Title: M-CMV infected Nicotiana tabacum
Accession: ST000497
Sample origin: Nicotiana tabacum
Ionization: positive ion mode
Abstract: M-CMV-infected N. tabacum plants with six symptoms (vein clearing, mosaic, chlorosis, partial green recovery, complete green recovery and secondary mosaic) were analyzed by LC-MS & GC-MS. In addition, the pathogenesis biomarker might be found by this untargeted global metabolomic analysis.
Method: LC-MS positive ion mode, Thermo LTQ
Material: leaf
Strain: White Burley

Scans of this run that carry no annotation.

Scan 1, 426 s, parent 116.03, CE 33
83.87 100%
86.93 3%
88.06 3%
96.80 5%
97.97 2%
115.96 69%

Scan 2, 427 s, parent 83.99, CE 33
83.89 100%

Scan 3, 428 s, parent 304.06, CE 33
111.04 2%
199.05 20%
285.36 4%
286.82 100%

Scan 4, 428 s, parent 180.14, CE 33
122.93 3%
132.03 6%
133.00 76%
134.02 100%
135.08 27%
136.04 3%
146.89 3%
150.88 6%
152.02 3%
161.06 11%
162.08 19%
163.03 80%
180.08 4%

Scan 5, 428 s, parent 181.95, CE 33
133.08 49%
134.01 100%
134.97 35%
135.99 6%
161.09 2%
161.92 3%
163.22 10%
163.89 18%
164.93 4%

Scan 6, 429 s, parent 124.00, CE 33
67.96 7%
105.94 3%
106.87 100%
123.94 51%

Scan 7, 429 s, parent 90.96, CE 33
71.91 4%
72.99 4%
90.86 100%

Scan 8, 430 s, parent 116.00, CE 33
83.91 100%
86.84 4%
88.01 3%
96.95 5%
97.81 2%
115.96 68%

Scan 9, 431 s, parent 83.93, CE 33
74.02 1%
83.81 100%

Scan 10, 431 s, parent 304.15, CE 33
199.11 20%
285.37 3%
286.18 9%
286.91 100%

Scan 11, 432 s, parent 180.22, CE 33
131.96 6%
133.02 68%
133.95 100%
134.98 26%
136.09 2%
151.08 4%
152.08 2%
160.85 9%
161.94 14%
163.10 74%
180.02 2%

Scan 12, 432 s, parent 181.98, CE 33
133.07 46%
134.07 100%
135.06 38%
136.06 6%
161.00 2%
161.95 3%
163.20 11%
163.94 30%
165.02 4%

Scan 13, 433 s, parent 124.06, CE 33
67.82 7%
105.85 4%
106.84 100%
123.98 61%

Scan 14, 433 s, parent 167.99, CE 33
83.98 28%
85.05 8%
106.91 3%
111.09 2%
120.98 34%
122.01 17%
122.93 5%
124.97 4%
125.93 2%
130.93 3%
131.86 5%
135.05 3%
136.12 4%
137.02 3%
139.12 18%
140.07 30%
148.11 4%
148.98 44%
149.87 100%
151.08 96%
168.03 8%

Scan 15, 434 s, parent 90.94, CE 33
73.02 5%
91.00 100%

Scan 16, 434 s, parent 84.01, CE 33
83.85 100%

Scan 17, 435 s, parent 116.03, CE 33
83.83 100%
86.88 3%
87.95 2%
96.87 6%
97.92 2%
98.98 2%
115.96 68%

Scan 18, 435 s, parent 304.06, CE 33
110.95 2%
199.01 17%
285.37 3%
286.08 9%
286.90 100%

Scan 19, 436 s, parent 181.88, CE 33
132.99 51%
133.95 100%
135.01 39%
136.01 6%
160.85 2%
161.86 3%
163.01 6%
163.88 25%
164.89 3%

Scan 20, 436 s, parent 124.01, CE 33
67.89 8%
106.07 4%
107.07 100%
123.84 60%

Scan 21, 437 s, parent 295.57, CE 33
123.10 3%
133.27 4%
149.14 3%
151.02 6%
159.05 3%
166.36 3%
170.86 3%
183.09 3%
197.20 3%
199.20 4%
201.81 3%
212.05 13%
214.28 5%
217.20 5%
221.08 7%
222.40 5%
225.19 3%
233.20 3%
237.31 4%
238.04 3%
239.19 4%
249.01 20%
250.38 3%
251.64 10%
259.15 15%
260.03 3%
261.16 4%
263.00 45%
266.99 16%
268.16 6%
276.51 18%
277.21 100%
278.09 45%
279.18 22%
280.73 27%
282.00 6%

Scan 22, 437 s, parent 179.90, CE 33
123.08 5%
132.02 13%
133.02 47%
134.05 25%
135.10 19%
146.91 4%
148.02 2%
150.95 12%
152.05 6%
160.94 24%
162.01 25%
163.00 100%
180.11 3%

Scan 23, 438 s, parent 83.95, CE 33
83.83 100%

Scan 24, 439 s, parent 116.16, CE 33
83.75 100%
86.91 3%
97.01 4%
98.06 2%
99.01 2%
115.90 68%

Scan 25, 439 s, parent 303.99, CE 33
111.13 3%
199.12 23%
285.33 5%
286.28 18%
286.93 100%

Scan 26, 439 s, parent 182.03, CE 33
132.95 48%
133.97 100%
134.96 40%
135.94 5%
162.03 4%
163.06 8%
163.80 32%
164.99 5%

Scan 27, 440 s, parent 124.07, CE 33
67.86 8%
106.02 5%
107.02 100%
123.90 63%

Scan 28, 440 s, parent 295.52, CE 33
93.02 4%
137.66 3%
142.44 3%
167.03 8%
203.35 5%
211.39 11%
212.30 4%
222.06 3%
222.93 6%
224.10 4%
226.49 3%
232.92 4%
235.01 8%
238.06 5%
238.77 4%
243.20 5%
247.92 8%
248.94 11%
250.01 4%
251.28 5%
253.06 7%
256.85 7%
258.31 4%
259.31 27%
261.40 3%
262.82 43%
263.46 14%
264.27 8%
266.35 4%
267.29 5%
268.41 3%
276.96 100%
277.87 53%
279.06 16%
280.87 47%
281.77 3%

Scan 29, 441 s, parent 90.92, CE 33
72.90 8%
90.99 100%

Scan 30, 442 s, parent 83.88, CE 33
84.01 100%
